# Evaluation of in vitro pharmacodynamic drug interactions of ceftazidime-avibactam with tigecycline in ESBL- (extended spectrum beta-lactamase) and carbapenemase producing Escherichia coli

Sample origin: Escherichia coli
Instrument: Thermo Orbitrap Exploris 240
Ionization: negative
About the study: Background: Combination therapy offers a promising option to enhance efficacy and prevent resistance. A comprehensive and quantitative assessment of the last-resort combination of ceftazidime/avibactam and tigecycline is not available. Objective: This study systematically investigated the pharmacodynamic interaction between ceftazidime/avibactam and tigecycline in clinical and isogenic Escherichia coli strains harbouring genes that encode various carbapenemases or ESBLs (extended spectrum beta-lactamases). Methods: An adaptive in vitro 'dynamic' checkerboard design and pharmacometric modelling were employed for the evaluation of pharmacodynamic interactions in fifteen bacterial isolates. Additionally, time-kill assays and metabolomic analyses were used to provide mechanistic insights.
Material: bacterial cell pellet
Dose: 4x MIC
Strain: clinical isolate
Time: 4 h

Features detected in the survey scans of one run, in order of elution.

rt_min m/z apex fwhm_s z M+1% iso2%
16.99 314.931 1.8e5 171 - - -
17.02 60.017 2.3e6 3 1 2 -
17.02 61.018 1.7e6 4 - - -
17.03 65.015 3.6e5 9 1 5 -
17.04 116.929 1.1e6 6 - - -
17.04 73.030 4.4e5 33 - - -
17.06 61.018 1.7e6 4 - - -
17.07 75.009 1.1e5 107 - - -
17.08 83.025 7.7e5 24 - - -
17.08 106.041 6.1e5 6 1 6 -
17.08 65.015 4.2e5 3 - - -
17.08 68.014 1.9e5 71 - - -
17.09 173.958 1.2e5 12 - - -
17.11 61.018 1.8e6 6 - - -
17.11 116.929 9.6e5 4 - - -
17.11 232.925 4.4e5 149 - - -
17.11 123.902 3.1e5 5 - - -
17.13 65.015 2.8e5 6 - - -
17.14 60.017 2.2e6 3 1 2 -
17.14 116.929 8.9e5 11 - - -
17.18 60.017 2.2e6 4 1 3 -
17.19 208.935 1.1e6 25 - - -
17.19 173.958 1.2e5 18 - - -
17.21 364.890 9.9e4 119 1 23 -
17.23 60.017 2.4e6 3 - - -
17.23 61.018 1.8e6 6 - - -
17.25 61.018 1.8e6 4 - - -
17.26 65.015 3.2e5 4 1 5 -
17.26 166.984 2.5e5 158 - - -
17.27 61.018 1.7e6 3 - - -
17.29 60.017 2.1e6 3 - - -
17.32 61.018 1.7e6 4 - - -
17.35 174.955 8.5e4 139 - - -
17.37 355.979 1.1e5 240 - - -
17.38 61.018 1.7e6 3 - - -
17.40 73.030 4.2e5 10 - - -
17.41 154.948 2.7e5 148 - - -
17.43 141.017 1.2e6 46 - - -
17.43 83.025 7.8e5 31 - - -
17.43 65.015 3.6e5 11 1 3 -
17.44 68.014 1.8e5 26 - - -
17.45 60.017 2.3e6 8 1 2 -
17.46 101.025 7.8e4 542 - - -
17.49 61.018 1.8e6 12 - - -
17.49 65.015 2.9e5 7 - - -
17.49 179.038 2.0e5 114 - - -
17.50 173.958 1.2e5 6 - - -
17.52 73.030 4.2e5 16 - - -
17.55 60.017 2.2e6 2 1 2 -
17.55 61.018 1.7e6 3 - - -
17.58 256.961 9.5e4 136 - - -
17.60 89.025 5.8e5 19 - - -
17.60 87.009 8.7e4 223 - - -
17.61 123.902 3.9e5 29 - - -
17.63 61.018 1.8e6 7 - - -
17.63 106.041 5.6e5 5 1 5 -
17.63 65.015 3.5e5 9 - - -
17.64 60.017 2.3e6 8 - - -
17.65 187.010 1.0e5 43 - - -
17.68 172.958 1.3e6 87 - - -
17.68 310.902 9.1e4 108 - - -
17.70 89.025 6.0e5 6 - - -
17.70 328.959 1.3e5 163 - - -
17.71 61.018 1.7e6 2 - - -
17.71 123.902 3.6e5 4 - - -
17.72 61.018 1.7e6 8 - - -
17.72 208.935 1.0e6 13 - - -
17.72 196.995 3.7e5 14 - - -
17.72 202.026 9.2e4 43 1 21 -
17.78 73.030 4.0e5 3 - - -
17.79 60.017 2.3e6 3 1 2 -
17.79 61.018 1.7e6 6 - - -
17.79 179.038 1.7e5 7 - - -
17.79 203.023 1.1e5 45 - - -
17.81 60.017 2.3e6 9 - - -
17.81 91.030 1.2e5 58 - - -
17.82 89.024 5.6e5 7 - - -
17.83 60.017 2.3e6 4 - - -
17.85 73.030 4.4e5 7 - - -
17.86 133.014 4.8e5 4 - - -
17.87 123.902 3.8e5 11 - - -
17.89 65.015 3.5e5 12 - - -
17.90 61.018 1.8e6 8 - - -
17.91 60.017 2.3e6 4 1 3 -
17.92 61.018 1.8e6 4 - - -
17.94 116.929 8.0e5 32 - - -
17.94 60.019 7.8e4 8 - - -
17.95 61.018 1.8e6 6 - - -
17.95 106.041 4.7e5 6 - - -
17.97 179.038 2.0e5 15 - - -
17.98 61.018 1.8e6 3 - - -
17.98 73.030 4.4e5 6 - - -
17.99 83.025 8.8e5 10 - - -
17.99 65.015 5.0e5 6 - - -
17.99 91.030 1.9e5 11 - - -
17.99 107.036 1.1e5 4 - - -
17.99 145.052 9.3e4 4 - - -
18.01 167.837 4.7e5 6 - - -
18.04 123.902 4.0e5 9 - - -
18.05 60.017 2.4e6 3 - - -
